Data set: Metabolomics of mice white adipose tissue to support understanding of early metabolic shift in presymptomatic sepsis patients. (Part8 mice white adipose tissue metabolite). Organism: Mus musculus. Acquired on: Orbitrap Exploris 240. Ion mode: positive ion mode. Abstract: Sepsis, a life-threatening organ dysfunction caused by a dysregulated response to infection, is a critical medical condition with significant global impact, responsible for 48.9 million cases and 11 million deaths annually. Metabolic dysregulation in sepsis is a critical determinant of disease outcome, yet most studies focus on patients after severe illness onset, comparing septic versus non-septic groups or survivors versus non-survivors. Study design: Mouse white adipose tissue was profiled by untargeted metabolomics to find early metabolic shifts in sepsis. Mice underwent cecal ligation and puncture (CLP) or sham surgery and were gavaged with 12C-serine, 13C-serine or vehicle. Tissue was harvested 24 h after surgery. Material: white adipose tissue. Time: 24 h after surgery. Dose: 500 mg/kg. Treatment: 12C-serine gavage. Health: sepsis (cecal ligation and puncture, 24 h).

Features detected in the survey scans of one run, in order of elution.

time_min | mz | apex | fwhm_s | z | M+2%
9.00 | 258.279 | 1.1e5 | 3 | - | -
9.00 | 335.165 | 1.0e5 | 5 | - | -
9.00 | 491.309 | 7.0e4 | 4 | - | -
9.01 | 277.237 | 3.4e5 | 3 | - | -
9.01 | 712.007 | 8.8e4 | 5 | - | -
9.01 | 225.148 | 8.7e4 | 11 | - | -
9.02 | 399.235 | 5.9e5 | 4 | 1 | -
9.02 | 359.243 | 3.4e5 | 4 | - | -
9.02 | 394.280 | 1.2e5 | 3 | - | -
9.02 | 415.210 | 1.0e5 | 4 | - | -
9.03 | 293.209 | 2.0e5 | 5 | - | -
9.03 | 115.039 | 1.7e5 | 13 | - | -
9.03 | 295.227 | 7.8e4 | 5 | - | -
9.04 | 116.071 | 1.2e5 | 23 | - | -
9.04 | 503.822 | 1.0e5 | 12 | - | -
9.04 | 226.217 | 9.7e4 | 3 | - | -
9.04 | 149.961 | 9.1e4 | 9 | - | -
9.04 | 281.912 | 8.5e4 | 7 | - | -
9.04 | 152.969 | 7.6e4 | 5 | - | -
9.05 | 659.481 | 2.1e5 | 22 | 2 | -
9.05 | 128.071 | 1.5e5 | 25 | - | -
9.05 | 341.305 | 9.7e4 | 7 | - | -
9.05 | 296.899 | 9.1e4 | 19 | - | -
9.05 | 472.781 | 8.3e4 | 7 | - | -
9.05 | 86.060 | 7.4e4 | 5 | - | -
9.06 | 275.258 | 6.2e5 | 5 | 1 | -
9.06 | 292.285 | 5.8e5 | 5 | - | -
9.06 | 355.215 | 3.0e5 | 4 | - | -
9.06 | 316.321 | 2.5e5 | 3 | - | -
9.06 | 183.174 | 2.3e5 | 6 | - | -
9.06 | 399.179 | 1.7e5 | 3 | - | -
9.06 | 711.504 | 1.2e5 | 8 | - | -
9.06 | 193.143 | 8.7e4 | 13 | - | -
9.06 | 144.066 | 8.4e4 | 5 | - | -
9.06 | 528.767 | 7.3e4 | 15 | - | -
9.07 | 163.112 | 2.1e5 | 10 | - | -
9.07 | 135.080 | 1.6e5 | 6 | - | -
9.07 | 422.348 | 1.3e5 | 4 | - | -
9.07 | 139.112 | 8.6e4 | 7 | - | -
9.09 | 357.244 | 6.4e5 | 5 | - | -
9.09 | 397.237 | 5.2e5 | 7 | 1 | -
9.09 | 406.297 | 3.5e5 | 5 | - | -
9.09 | 375.254 | 3.1e5 | 5 | - | -
9.09 | 415.248 | 2.9e5 | 7 | - | -
9.09 | 727.477 | 2.9e5 | 3 | - | -
9.09 | 411.253 | 2.3e5 | 5 | - | -
9.09 | 394.316 | 2.0e5 | 3 | - | -
9.09 | 538.145 | 1.8e5 | 3 | - | -
9.09 | 660.487 | 1.6e5 | 14 | - | -
9.09 | 410.292 | 1.6e5 | 5 | - | -
9.09 | 689.492 | 1.5e5 | 13 | - | -
9.09 | 513.322 | 1.2e5 | 13 | - | -
9.09 | 189.112 | 1.0e5 | 7 | - | -
9.09 | 99.044 | 1.0e5 | 17 | - | -
9.09 | 413.211 | 9.7e4 | 5 | - | -
9.09 | 127.075 | 7.9e4 | 13 | - | -
9.09 | 89.085 | 7.8e4 | 14 | - | -
9.09 | 135.117 | 7.2e4 | 14 | - | -
9.10 | 131.070 | 2.0e5 | 5 | - | -
9.10 | 396.240 | 1.5e5 | 5 | - | -
9.10 | 745.490 | 8.7e4 | 4 | - | -
9.10 | 144.983 | 8.3e4 | 9 | - | -
9.10 | 193.122 | 7.9e4 | 14 | - | -
9.11 | 238.099 | 8.6e4 | 13 | - | -
9.11 | 277.179 | 7.3e4 | 9 | - | -
9.12 | 321.167 | 5.6e5 | 4 | - | -
9.12 | 297.082 | 3.3e5 | 4 | - | -
9.12 | 299.062 | 1.1e5 | 5 | - | -
9.12 | 368.425 | 9.9e4 | 22 | - | -
9.12 | 565.567 | 9.4e4 | 9 | - | -
9.13 | 592.129 | 2.7e5 | 3 | - | -
9.13 | 253.143 | 1.3e5 | 13 | - | -
9.13 | 834.274 | 1.3e5 | 7 | - | -
9.13 | 129.055 | 1.0e5 | 8 | - | -
9.13 | 72.044 | 1.0e5 | 12 | - | -
9.13 | 833.977 | 9.3e4 | 5 | - | -
9.13 | 84.044 | 8.2e4 | 7 | - | -
9.14 | 345.309 | 2.2e5 | 3 | - | -
9.14 | 437.296 | 1.5e5 | 3 | - | -
9.14 | 86.060 | 8.2e4 | 5 | - | -
9.14 | 364.834 | 8.0e4 | 3 | - | -
9.15 | 183.138 | 9.5e4 | 9 | - | -
9.15 | 661.312 | 8.9e4 | 5 | - | -
9.15 | 190.077 | 8.6e4 | 7 | - | -
9.15 | 119.085 | 7.9e4 | 6 | - | -
9.15 | 293.209 | 7.7e4 | 3 | - | -
9.15 | 243.195 | 6.7e4 | 6 | - | -
9.16 | 512.795 | 8.8e4 | 5 | - | -
9.17 | 264.253 | 1.4e5 | 3 | - | -
9.17 | 236.072 | 9.7e4 | 7 | - | -
9.17 | 217.068 | 8.6e4 | 6 | - | -
9.17 | 213.160 | 8.4e4 | 5 | - | -
9.17 | 446.801 | 7.4e4 | 3 | - | -
9.19 | 467.205 | 3.0e5 | 5 | - | -
9.19 | 445.224 | 2.1e5 | 3 | - | -
9.19 | 572.437 | 2.1e5 | 5 | - | -
9.19 | 654.259 | 1.0e5 | 7 | - | -
9.19 | 468.389 | 8.5e4 | 5 | - | -
9.19 | 189.112 | 8.5e4 | 4 | - | -
9.19 | 372.893 | 7.7e4 | 8 | - | -
9.19 | 287.149 | 7.1e4 | 7 | - | -
9.20 | 423.241 | 6.3e5 | 3 | 1 | -
9.20 | 326.378 | 4.1e5 | 3 | - | -
9.20 | 255.232 | 3.5e5 | 13 | - | -
9.20 | 484.385 | 2.3e5 | 9 | - | -
9.20 | 528.411 | 2.1e5 | 5 | - | -
9.20 | 341.267 | 1.9e5 | 3 | - | -
9.20 | 350.327 | 1.7e5 | 3 | - | -
9.20 | 458.181 | 1.7e5 | 3 | - | -
9.20 | 616.463 | 1.4e5 | 8 | - | -
9.20 | 463.136 | 1.2e5 | 3 | - | -
9.20 | 195.174 | 1.2e5 | 3 | - | -
9.20 | 361.327 | 1.0e5 | 6 | - | -
9.20 | 175.090 | 9.6e4 | 7 | - | -
9.20 | 638.472 | 6.9e4 | 7 | - | -
9.20 | 424.364 | 6.1e4 | 5 | - | -
9.21 | 308.280 | 6.1e5 | 8 | - | -
9.21 | 396.332 | 3.6e5 | 9 | 1 | -
9.21 | 387.274 | 2.5e5 | 5 | - | -
9.21 | 213.185 | 2.1e5 | 5 | - | -
9.21 | 428.270 | 1.5e5 | 4 | - | -
9.21 | 313.236 | 1.1e5 | 9 | - | -
9.21 | 253.179 | 7.4e4 | 5 | - | -
9.21 | 548.452 | 6.7e4 | 6 | - | -
9.22 | 335.279 | 5.4e5 | 9 | 1 | -
9.22 | 352.306 | 5.4e5 | 7 | 1 | -
9.22 | 237.221 | 1.3e5 | 16 | - | -
9.22 | 267.268 | 9.9e4 | 6 | - | -
9.22 | 295.226 | 9.9e4 | 16 | - | -
9.23 | 438.379 | 1.2e5 | 24 | - | -
9.23 | 179.107 | 1.1e5 | 24 | - | -
9.23 | 543.341 | 9.3e4 | 6 | - | -
9.24 | 709.234 | 2.6e5 | 5 | - | -
9.24 | 787.982 | 2.2e5 | 9 | - | -
9.24 | 437.374 | 2.0e5 | 3 | - | -
9.24 | 214.217 | 2.0e5 | 3 | - | -
9.24 | 746.612 | 2.0e5 | 8 | - | -
9.24 | 168.919 | 1.3e5 | 24 | - | -
9.24 | 267.195 | 1.1e5 | 35 | - | -
9.25 | 746.667 | 3.5e5 | 3 | - | -
9.25 | 300.290 | 2.2e5 | 5 | - | -
9.25 | 834.390 | 2.0e5 | 6 | - | -
9.25 | 226.217 | 1.6e5 | 5 | - | -
9.25 | 115.039 | 1.5e5 | 14 | - | -
9.25 | 476.307 | 1.2e5 | 9 | - | -
9.25 | 97.101 | 9.7e4 | 23 | - | -
9.25 | 223.169 | 9.3e4 | 13 | - | -
9.25 | 139.112 | 9.0e4 | 14 | - | -
9.25 | 149.961 | 8.6e4 | 29 | - | -
9.25 | 327.078 | 8.5e4 | 24 | - | -
9.26 | 579.404 | 6.3e5 | 3 | - | -
9.26 | 574.449 | 5.7e5 | 3 | - | -
9.26 | 318.244 | 5.6e5 | 4 | - | -
9.26 | 301.218 | 4.4e5 | 4 | - | -
9.26 | 95.085 | 4.3e5 | 5 | - | -
9.26 | 201.185 | 4.2e5 | 4 | - | -
9.26 | 323.200 | 4.1e5 | 5 | - | -
9.26 | 415.210 | 3.9e5 | 5 | - | -
9.26 | 372.347 | 2.9e5 | 3 | - | -
9.26 | 377.254 | 2.1e5 | 4 | - | -
9.26 | 165.164 | 1.6e5 | 3 | - | -
9.26 | 85.101 | 1.6e5 | 22 | - | -
9.26 | 709.132 | 1.6e5 | 5 | - | -
9.26 | 408.296 | 1.2e5 | 3 | - | -
9.26 | 185.154 | 1.2e5 | 13 | - | -
9.26 | 710.281 | 9.9e4 | 4 | - | -
9.26 | 239.201 | 9.3e4 | 14 | - | -
9.27 | 109.101 | 4.3e5 | 5 | - | -
9.27 | 306.264 | 3.1e5 | 5 | - | -
9.27 | 375.146 | 2.8e5 | 3 | - | -
9.27 | 315.234 | 2.4e5 | 3 | - | -
9.27 | 215.201 | 2.3e5 | 3 | - | -
9.27 | 123.117 | 2.1e5 | 16 | - | -
9.27 | 332.261 | 2.1e5 | 3 | - | -
9.27 | 181.086 | 1.7e5 | 4 | - | -
9.27 | 317.248 | 1.5e5 | 3 | - | -
9.27 | 337.216 | 1.4e5 | 4 | - | -
9.27 | 158.096 | 1.1e5 | 81 | - | -
9.27 | 285.298 | 9.3e4 | 11 | - | -
9.28 | 385.292 | 4.0e5 | 4 | - | -
9.28 | 637.468 | 3.1e5 | 16 | 2 | -
9.28 | 237.148 | 2.5e5 | 3 | - | -
9.28 | 645.466 | 1.5e5 | 12 | 2 | -
9.28 | 443.267 | 1.4e5 | 3 | - | -
9.28 | 125.096 | 1.1e5 | 31 | - | -
9.28 | 109.065 | 1.0e5 | 10 | - | -
9.28 | 600.698 | 8.6e4 | 36 | - | -
9.30 | 233.190 | 3.8e5 | 3 | - | -
9.30 | 503.205 | 3.8e5 | 5 | - | -
9.30 | 394.353 | 2.0e5 | 3 | - | -
9.30 | 72.044 | 1.1e5 | 87 | - | -
9.30 | 239.237 | 8.5e4 | 5 | - | -
9.33 | 236.072 | 8.8e4 | 10 | - | -
9.33 | 207.174 | 6.8e4 | 3 | - | -
9.34 | 214.217 | 1.7e5 | 5 | - | -
9.34 | 565.566 | 1.1e5 | 7 | - | -
9.34 | 472.780 | 8.8e4 | 10 | - | -
9.34 | 267.232 | 7.2e4 | 8 | - | -
9.34 | 221.190 | 5.9e4 | 5 | - | -
9.35 | 387.274 | 6.3e5 | 9 | - | -
9.35 | 88.022 | 8.1e4 | 6 | - | -
9.35 | 193.122 | 7.7e4 | 5 | - | -
9.36 | 429.319 | 5.4e5 | 4 | - | -
9.36 | 531.257 | 4.4e5 | 4 | 1 | -
9.36 | 407.337 | 1.6e5 | 3 | - | -
9.38 | 247.227 | 5.1e5 | 6 | - | -
9.38 | 87.077 | 2.1e5 | 10 | - | -
9.38 | 355.284 | 1.9e5 | 6 | - | -
9.38 | 395.277 | 1.8e5 | 5 | - | -
9.38 | 115.039 | 1.1e5 | 3 | - | -
9.38 | 99.080 | 8.0e4 | 5 | - | -
9.39 | 469.295 | 8.0e4 | 7 | - | -
9.39 | 253.143 | 7.0e4 | 7 | - | -
9.40 | 253.216 | 1.8e5 | 7 | - | -
9.40 | 223.169 | 1.0e5 | 9 | - | -
9.40 | 763.973 | 9.8e4 | 4 | - | -
9.40 | 235.206 | 8.8e4 | 4 | - | -
9.40 | 193.970 | 7.6e4 | 11 | - | -
9.40 | 315.134 | 7.4e4 | 7 | - | -
9.42 | 267.268 | 1.9e5 | 12 | - | -
9.42 | 329.280 | 1.4e5 | 3 | - | -
9.42 | 243.195 | 9.2e4 | 11 | - | -
9.42 | 200.128 | 8.2e4 | 12 | - | -
9.42 | 441.298 | 8.0e4 | 6 | - | -
9.42 | 190.988 | 7.5e4 | 7 | - | -
9.42 | 84.044 | 7.1e4 | 6 | - | -
9.42 | 337.272 | 6.6e4 | 4 | - | -
9.43 | 293.173 | 2.6e5 | 3 | - | -
9.43 | 473.345 | 2.2e5 | 3 | - | -
9.43 | 623.453 | 1.7e5 | 11 | 2 | -
9.43 | 413.251 | 1.5e5 | 3 | - | -
9.43 | 443.241 | 1.2e5 | 8 | - | -
9.43 | 575.284 | 1.1e5 | 3 | - | -
9.43 | 198.185 | 1.0e5 | 24 | - | -
9.43 | 408.296 | 9.1e4 | 3 | - | -
9.43 | 290.926 | 8.3e4 | 11 | - | -
9.44 | 271.190 | 4.7e5 | 4 | - | -
9.44 | 390.358 | 2.8e5 | 10 | - | -
9.44 | 288.216 | 2.2e5 | 4 | - | -
9.44 | 741.458 | 1.9e5 | 5 | 2 | -
9.44 | 373.259 | 1.3e5 | 3 | - | -
9.44 | 237.185 | 9.4e4 | 13 | - | -
9.45 | 697.432 | 4.5e5 | 6 | 2 | -
9.45 | 719.446 | 3.5e5 | 5 | 2 | -
9.45 | 364.227 | 2.3e5 | 5 | - | -
9.45 | 115.039 | 1.4e5 | 4 | - | -
9.45 | 225.184 | 1.1e5 | 26 | - | -
9.45 | 225.148 | 9.8e4 | 26 | - | -
9.45 | 579.361 | 8.7e4 | 3 | - | -
9.45 | 70.065 | 6.9e4 | 3 | - | -
9.46 | 342.308 | 4.0e5 | 10 | - | -
9.46 | 344.227 | 3.0e5 | 14 | - | -
9.46 | 402.339 | 2.0e5 | 10 | - | -
9.46 | 739.605 | 1.3e5 | 6 | - | -
9.46 | 349.181 | 1.3e5 | 5 | - | -
9.46 | 407.293 | 9.9e4 | 8 | - | -
9.46 | 151.112 | 9.4e4 | 24 | - | -
9.46 | 127.112 | 7.8e4 | 13 | - | -
9.47 | 393.309 | 2.1e5 | 4 | - | -
9.47 | 97.065 | 1.1e5 | 35 | - | -
9.48 | 214.217 | 1.4e5 | 3 | - | -
9.48 | 654.332 | 9.1e4 | 15 | - | -
9.48 | 528.768 | 8.3e4 | 33 | - | -
9.48 | 255.158 | 7.9e4 | 10 | - | -
9.48 | 189.112 | 7.8e4 | 9 | - | -
9.48 | 246.863 | 6.4e4 | 3 | - | -
9.48 | 526.431 | 6.3e4 | 5 | - | -
9.49 | 86.060 | 7.5e4 | 19 | - | -
9.49 | 193.122 | 7.5e4 | 5 | - | -
9.50 | 615.455 | 2.5e5 | 22 | 2 | -
9.50 | 115.039 | 1.2e5 | 4 | - | -
9.50 | 467.874 | 7.6e4 | 9 | - | -
9.51 | 704.515 | 1.2e5 | 3 | - | -
9.51 | 238.099 | 8.1e4 | 6 | - | -
9.51 | 249.206 | 8.0e4 | 7 | - | -
9.52 | 601.439 | 1.9e5 | 8 | 2 | -
9.52 | 296.899 | 9.6e4 | 11 | - | -
9.52 | 357.300 | 8.5e4 | 5 | - | -
9.52 | 199.133 | 8.5e4 | 4 | - | -
9.52 | 183.138 | 7.9e4 | 9 | - | -
9.52 | 98.079 | 7.0e4 | 4 | - | -
9.52 | 427.378 | 6.9e4 | 6 | - | -
9.53 | 616.462 | 2.7e5 | 5 | - | -
9.53 | 660.489 | 2.1e5 | 3 | - | -
9.53 | 665.461 | 1.0e5 | 11 | - | -
9.53 | 197.154 | 9.0e4 | 108 | - | -
9.55 | 269.209 | 2.7e5 | 5 | - | -
9.55 | 139.112 | 9.5e4 | 4 | - | -
9.55 | 89.085 | 7.9e4 | 9 | - | -
9.55 | 315.134 | 7.9e4 | 7 | - | -
9.55 | 267.231 | 7.9e4 | 8 | - | -
9.56 | 528.411 | 4.4e5 | 3 | 1 | -
9.56 | 572.437 | 3.3e5 | 3 | - | -
9.56 | 280.225 | 2.7e5 | 5 | - | -
9.56 | 361.222 | 2.5e5 | 4 | - | -
9.56 | 264.253 | 2.5e5 | 4 | - | -
9.56 | 282.279 | 2.0e5 | 5 | - | -
9.56 | 259.246 | 1.6e5 | 6 | - | -
9.56 | 434.276 | 1.5e5 | 3 | - | -
9.56 | 137.096 | 1.0e5 | 217 | - | -
9.56 | 298.310 | 9.3e4 | 8 | - | -
9.56 | 323.916 | 8.3e4 | 12 | - | -
9.57 | 484.384 | 4.8e5 | 4 | 1 | -
9.57 | 163.112 | 9.6e4 | 9 | - | -
9.57 | 223.169 | 8.8e4 | 5 | - | -
9.57 | 143.070 | 8.2e4 | 5 | - | -
9.57 | 193.159 | 7.7e4 | 7 | - | -
9.57 | 297.279 | 7.2e4 | 7 | - | -
9.58 | 440.358 | 6.2e5 | 4 | 1 | -
9.58 | 308.280 | 6.0e5 | 4 | 1 | -
9.58 | 313.236 | 1.2e5 | 3 | - | -
9.58 | 420.319 | 7.8e4 | 3 | - | -
9.58 | 213.160 | 7.6e4 | 16 | - | -
9.59 | 284.331 | 6.3e5 | 6 | 1 | -
9.59 | 352.306 | 6.3e5 | 4 | 1 | -
9.59 | 600.468 | 6.2e5 | 4 | 1 | -
9.59 | 494.324 | 2.8e5 | 3 | - | -
9.59 | 579.426 | 1.5e5 | 13 | 2 | -
9.59 | 379.305 | 1.3e5 | 3 | - | -
9.59 | 491.308 | 1.0e5 | 8 | - | -
9.59 | 111.080 | 1.0e5 | 42 | - | -
9.60 | 936.568 | 4.7e5 | 9 | 1 | -
9.60 | 433.274 | 3.9e5 | 9 | - | -
9.60 | 408.253 | 2.0e5 | 8 | - | -
9.60 | 468.788 | 1.2e5 | 6 | 2 | -
9.60 | 115.038 | 1.1e5 | 12 | - | -
9.60 | 188.128 | 8.3e4 | 37 | - | -
9.61 | 330.337 | 5.8e5 | 4 | 1 | -
9.61 | 298.274 | 2.0e5 | 6 | - | -
9.61 | 235.206 | 9.5e4 | 4 | - | -
9.61 | 327.078 | 8.1e4 | 7 | - | -
9.61 | 253.143 | 6.5e4 | 5 | - | -
9.61 | 624.236 | 6.1e4 | 8 | - | -
9.62 | 724.451 | 4.2e5 | 4 | 1 | -
9.62 | 644.494 | 2.3e5 | 4 | - | -
9.62 | 341.172 | 2.0e5 | 5 | - | -
9.62 | 105.070 | 1.1e5 | 5 | - | -
9.62 | 415.211 | 7.8e4 | 32 | - | -
9.62 | 517.778 | 7.3e4 | 3 | - | -
9.62 | 189.112 | 7.2e4 | 9 | - | -
9.63 | 320.243 | 1.8e5 | 5 | - | -
9.63 | 433.776 | 1.8e5 | 9 | - | -
9.63 | 359.243 | 7.6e4 | 3 | - | -
9.64 | 287.149 | 7.4e4 | 10 | - | -
9.65 | 387.274 | 2.4e5 | 5 | - | -
9.65 | 241.216 | 2.2e5 | 5 | - | -
9.65 | 452.280 | 2.0e5 | 9 | - | -
9.65 | 768.478 | 1.7e5 | 5 | - | -
9.65 | 298.347 | 1.5e5 | 5 | - | -
9.65 | 313.329 | 8.8e4 | 7 | - | -
9.65 | 482.405 | 7.6e4 | 5 | - | -
9.65 | 88.022 | 6.2e4 | 5 | - | -
9.67 | 375.290 | 5.1e5 | 4 | 2 | -
9.67 | 395.277 | 2.4e5 | 3 | - | -
9.67 | 355.285 | 1.6e5 | 6 | - | -
9.67 | 115.039 | 1.5e5 | 18 | - | -
9.67 | 390.321 | 1.2e5 | 3 | - | -
9.68 | 557.414 | 1.5e5 | 12 | - | -
9.68 | 443.240 | 1.2e5 | 3 | - | -
9.68 | 280.264 | 1.1e5 | 6 | - | -
9.68 | 436.326 | 9.6e4 | 3 | - | -
9.68 | 579.361 | 9.2e4 | 12 | - | -
9.68 | 223.169 | 8.9e4 | 90 | - | -
9.68 | 601.374 | 7.6e4 | 8 | - | -
9.68 | 246.862 | 7.5e4 | 5 | - | -
9.69 | 318.264 | 6.4e5 | 7 | 1 | -
9.69 | 397.304 | 3.9e5 | 4 | 2 | -
9.69 | 629.388 | 2.9e5 | 9 | - | -
9.69 | 593.442 | 2.7e5 | 17 | 2 | -
9.69 | 199.133 | 2.4e5 | 5 | - | -
9.69 | 139.112 | 2.2e5 | 5 | - | -
9.69 | 325.178 | 2.1e5 | 7 | - | -
9.69 | 332.279 | 1.5e5 | 6 | - | -
9.69 | 301.216 | 1.3e5 | 5 | - | -
9.69 | 296.899 | 1.0e5 | 36 | - | -
9.69 | 200.128 | 8.4e4 | 27 | - | -
9.69 | 143.070 | 8.0e4 | 4 | - | -
9.69 | 144.066 | 7.8e4 | 58 | - | -
9.69 | 143.107 | 7.5e4 | 4 | - | -
9.69 | 268.227 | 6.8e4 | 13 | - | -
9.70 | 496.306 | 2.3e5 | 9 | - | -
9.70 | 541.335 | 1.4e5 | 9 | - | -
9.70 | 99.044 | 1.1e5 | 14 | - | -
9.70 | 142.086 | 6.6e4 | 7 | - | -
9.70 | 229.143 | 6.1e4 | 7 | - | -
9.71 | 513.322 | 1.3e5 | 9 | - | -
9.71 | 419.818 | 1.3e5 | 3 | 2 | -
9.71 | 364.834 | 1.0e5 | 103 | - | -
9.72 | 281.912 | 8.3e4 | 40 | - | -
9.72 | 244.191 | 8.1e4 | 75 | - | -
9.72 | 237.221 | 7.7e4 | 7 | - | -
9.72 | 98.079 | 7.4e4 | 11 | - | -
9.73 | 441.330 | 1.6e5 | 3 | - | -
9.73 | 463.343 | 1.4e5 | 3 | - | -
9.73 | 497.309 | 1.1e5 | 9 | - | -
9.73 | 760.584 | 1.0e5 | 37 | - | -
9.73 | 313.310 | 9.0e4 | 11 | - | -
9.73 | 526.432 | 8.4e4 | 8 | - | -
9.73 | 361.222 | 7.7e4 | 18 | - | -
9.73 | 267.231 | 7.6e4 | 16 | - | -
